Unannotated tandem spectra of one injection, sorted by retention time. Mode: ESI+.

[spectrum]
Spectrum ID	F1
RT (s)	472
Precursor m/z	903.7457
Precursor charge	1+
ProductMz          RelativeIntensity
903.7407           999
886.7904           110
868.7605           86
628.5410           29
621.4781           30
619.4707           46
606.5450           280
605.7468           34
605.5385           329
604.5316           740
603.5290           497
602.5201           435
601.5200           77
589.5172           71
578.5220           87
575.4997           95
478.3975           32
362.2739           84
342.3060           28
340.2935           59
294.2859           36
247.2400           70
163.1480           64
97.0649            138
81.0698            35

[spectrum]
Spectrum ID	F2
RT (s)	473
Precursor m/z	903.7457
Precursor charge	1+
ProductMz          RelativeIntensity
903.7411           999
886.7311           93
885.7765           61
788.6732           124
633.5798           68
631.4928           129
607.5554           112
606.5467           490
605.5448           231
604.5295           398
603.5275           137
602.5257           163
601.5212           73
545.4546           121
447.4028           142
339.2856           67
65.0403            147

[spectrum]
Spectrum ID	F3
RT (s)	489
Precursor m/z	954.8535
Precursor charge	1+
ProductMz          RelativeIntensity
937.8315           671
697.5828           436
660.5919           572
657.8847           189
531.4492           215
341.3018           999
285.2220           388

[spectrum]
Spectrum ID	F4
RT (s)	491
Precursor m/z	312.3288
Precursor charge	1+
ProductMz          RelativeIntensity
267.2709           999
110.0279           179
95.0863            283

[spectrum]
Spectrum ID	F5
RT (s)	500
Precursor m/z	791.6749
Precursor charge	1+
ProductMz          RelativeIntensity
791.6685           663
774.5646           94
679.4032           162
651.5410           166
601.5026           48
347.2884           149
287.1697           76
279.2148           90
269.2247           90
267.2108           999
241.1967           139
203.1807           73
187.1470           325
147.1195           115
115.0526           330
81.0693            36

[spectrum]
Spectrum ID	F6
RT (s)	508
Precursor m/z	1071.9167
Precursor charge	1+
ProductMz          RelativeIntensity
1071.9054          999
898.7573           252
687.6216           123
660.5916           88
385.2845           303
371.1088           60
355.0709           113
269.2296           103
173.1283           168
146.1024           140

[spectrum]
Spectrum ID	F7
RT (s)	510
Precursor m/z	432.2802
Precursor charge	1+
ProductMz          RelativeIntensity
283.1776           71
209.1141           81
177.1101           145
175.1115           999
173.0947           87
149.0209           145
133.0880           81
73.0647            86
71.0850            34

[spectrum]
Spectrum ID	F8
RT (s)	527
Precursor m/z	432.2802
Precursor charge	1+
ProductMz          RelativeIntensity
307.1690           53
281.1728           31
223.0918           96
220.0684           147
175.1123           999
173.0991           138
133.0845           66
73.0647            196

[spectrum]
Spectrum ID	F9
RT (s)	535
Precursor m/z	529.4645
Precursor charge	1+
ProductMz          RelativeIntensity
372.2235           222
235.1659           168
190.0965           67
165.0528           197
142.1692           188
134.0898           113
132.0712           230
90.0600            195
89.0588            999
71.0867            144

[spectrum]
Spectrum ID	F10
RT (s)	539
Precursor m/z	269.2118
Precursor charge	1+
ProductMz          RelativeIntensity
196.1066           942
110.1061           308
93.0668            256
81.0748            408
71.0855            999

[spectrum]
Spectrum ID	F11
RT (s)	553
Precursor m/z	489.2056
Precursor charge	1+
ProductMz          RelativeIntensity
453.2224           405
165.0524           341
133.1005           999
109.1007           504
97.0649            289

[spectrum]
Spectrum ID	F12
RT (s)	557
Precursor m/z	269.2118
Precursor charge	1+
ProductMz          RelativeIntensity
269.2110           497
161.1273           432
123.1196           873
105.0703           407
82.0753            999

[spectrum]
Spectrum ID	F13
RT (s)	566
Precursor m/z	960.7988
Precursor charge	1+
ProductMz          RelativeIntensity
809.4268           49
703.3500           142
605.5423           129
364.1264           50
299.3505           118
298.3483           999
249.0926           79
158.1285           110
139.0536           100
135.0805           152
107.0472           95

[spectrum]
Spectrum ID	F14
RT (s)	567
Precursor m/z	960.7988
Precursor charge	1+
ProductMz          RelativeIntensity
960.7874           141
944.4863           97
772.3632           71
728.4388           55
298.3455           999

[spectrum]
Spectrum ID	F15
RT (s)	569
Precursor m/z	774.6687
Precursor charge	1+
ProductMz          RelativeIntensity
505.2515           59
209.1147           134
204.1316           134
184.0722           79
175.0944           107
76.0758            999

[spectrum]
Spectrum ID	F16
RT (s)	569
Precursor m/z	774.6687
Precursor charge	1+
ProductMz          RelativeIntensity
529.3533           161
247.1545           193
203.0535           112
201.1119           172
113.0721           55
76.0761            999

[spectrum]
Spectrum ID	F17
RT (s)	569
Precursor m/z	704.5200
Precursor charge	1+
ProductMz          RelativeIntensity
704.5167           578
687.6024           504
543.3719           116
433.2522           478
421.2501           410
416.3194           699
415.2984           999
133.0864           139
89.0541            161

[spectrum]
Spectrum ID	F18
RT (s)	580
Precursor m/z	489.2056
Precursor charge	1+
ProductMz          RelativeIntensity
489.2038           585
453.2167           219
195.1016           472
193.1252           359
135.1156           999
100.1111           473

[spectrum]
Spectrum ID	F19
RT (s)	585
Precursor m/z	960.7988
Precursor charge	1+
ProductMz          RelativeIntensity
960.7925           99
832.3752           42
299.3485           131
298.3477           999

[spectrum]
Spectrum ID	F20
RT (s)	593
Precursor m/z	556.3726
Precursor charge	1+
ProductMz          RelativeIntensity
539.7987           116
539.4155           114
372.2293           360
371.2268           999
353.2115           82
204.1330           224
201.1159           288
183.1010           679
139.0750           550
131.0678           220
119.0813           183
113.0590           112

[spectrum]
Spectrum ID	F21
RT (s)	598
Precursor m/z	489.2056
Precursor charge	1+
ProductMz          RelativeIntensity
489.2024           999
195.1020           271

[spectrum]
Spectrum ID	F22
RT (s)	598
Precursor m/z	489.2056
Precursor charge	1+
ProductMz          RelativeIntensity
489.2014           999
453.2278           186
448.3810           196
447.3853           410
230.0829           139
131.1181           216

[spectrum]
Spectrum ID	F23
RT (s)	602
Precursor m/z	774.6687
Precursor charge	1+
ProductMz          RelativeIntensity
251.1600           46
184.0997           236
163.0770           89
146.9803           161
76.0760            999

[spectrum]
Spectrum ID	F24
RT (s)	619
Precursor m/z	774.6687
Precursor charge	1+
ProductMz          RelativeIntensity
596.4308           53
125.0589           351
77.0793            142
76.0751            999
67.0522            179

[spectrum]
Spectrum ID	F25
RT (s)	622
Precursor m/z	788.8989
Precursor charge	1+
ProductMz          RelativeIntensity
788.8909           999
233.1133           251
229.1962           73
185.0797           49
184.0753           380
117.0897           153

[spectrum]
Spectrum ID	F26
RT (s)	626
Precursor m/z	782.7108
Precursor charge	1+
ProductMz          RelativeIntensity
663.4522           34
184.0707           228
109.1037           132
100.1110           999

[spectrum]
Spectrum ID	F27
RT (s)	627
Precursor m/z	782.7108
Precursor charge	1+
ProductMz          RelativeIntensity
663.4638           48
532.2303           78
184.0744           140
121.0500           80
100.1121           999

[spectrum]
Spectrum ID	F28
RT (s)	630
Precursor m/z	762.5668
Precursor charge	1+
ProductMz          RelativeIntensity
705.5753           121
621.5728           101
513.2819           459
387.3220           54
233.1139           361
184.0710           232
100.1132           999
83.0860            113

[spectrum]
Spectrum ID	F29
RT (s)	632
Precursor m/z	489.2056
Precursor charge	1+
ProductMz          RelativeIntensity
267.1227           999
165.0559           240
149.0241           186
87.0445            802

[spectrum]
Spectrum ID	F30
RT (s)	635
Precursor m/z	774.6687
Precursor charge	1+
ProductMz          RelativeIntensity
627.3051           113
493.2529           69
227.1279           35
209.1165           94
201.1130           104
104.9989           55
82.0739            112
77.0769            64
76.0761            999

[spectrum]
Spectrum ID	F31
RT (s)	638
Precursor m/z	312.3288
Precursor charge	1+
ProductMz          RelativeIntensity
312.3268           999
267.2677           286
266.1341           54
67.0529            314

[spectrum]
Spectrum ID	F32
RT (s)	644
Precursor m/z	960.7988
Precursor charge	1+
ProductMz          RelativeIntensity
960.7885           287
325.1716           190
298.3452           999
138.1032           200

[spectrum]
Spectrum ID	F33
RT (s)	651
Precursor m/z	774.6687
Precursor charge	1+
ProductMz          RelativeIntensity
628.3160           52
627.3138           80
382.2012           40
327.1981           73
325.1824           103
230.1490           159
77.0762            112
76.0755            999

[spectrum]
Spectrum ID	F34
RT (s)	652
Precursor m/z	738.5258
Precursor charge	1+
ProductMz          RelativeIntensity
643.3135           227
597.4884           200
557.3770           130
388.3937           182
360.3618           111
227.0869           128
120.0508           227
76.0751            999

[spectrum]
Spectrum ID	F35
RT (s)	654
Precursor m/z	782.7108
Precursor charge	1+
ProductMz          RelativeIntensity
691.3638           96
298.3438           87
184.0738           293
183.1367           117
100.1115           999

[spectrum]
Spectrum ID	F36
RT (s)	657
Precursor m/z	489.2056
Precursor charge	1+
ProductMz          RelativeIntensity
489.2037           999
462.0194           347
231.0856           143
97.1006            758
85.0276            370

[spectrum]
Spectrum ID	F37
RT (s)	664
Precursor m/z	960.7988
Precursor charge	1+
ProductMz          RelativeIntensity
960.7998           161
893.3219           38
313.2753           76
299.3539           66
298.3472           999

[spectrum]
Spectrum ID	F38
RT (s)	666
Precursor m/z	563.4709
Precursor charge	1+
ProductMz          RelativeIntensity
237.1105           526
210.1219           41
209.1156           999
205.1557           133
196.1261           178
195.0999           159
191.0999           55
165.0551           278
133.0863           235
119.0496           356
89.0573            93
71.0840            184

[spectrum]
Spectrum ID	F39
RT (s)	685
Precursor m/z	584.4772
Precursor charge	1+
ProductMz          RelativeIntensity
567.2423           476
376.9591           100
372.2255           471
371.7993           296
371.2251           898
303.1248           328
258.2816           349
229.1423           401
195.1202           518
183.1009           283
177.1138           307
177.0401           999
89.0600            354
71.0877            582

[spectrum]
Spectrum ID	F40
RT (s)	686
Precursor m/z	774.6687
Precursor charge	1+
ProductMz          RelativeIntensity
369.1248           54
184.0728           372
183.1009           148
183.0710           93
97.0629            128
76.0759            999

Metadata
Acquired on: 6560 Q-TOF LC/MS
Study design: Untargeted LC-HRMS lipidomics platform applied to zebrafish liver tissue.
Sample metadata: run type: pooled QC
Project: Lipidomics of zebrafish liver tissues
Repository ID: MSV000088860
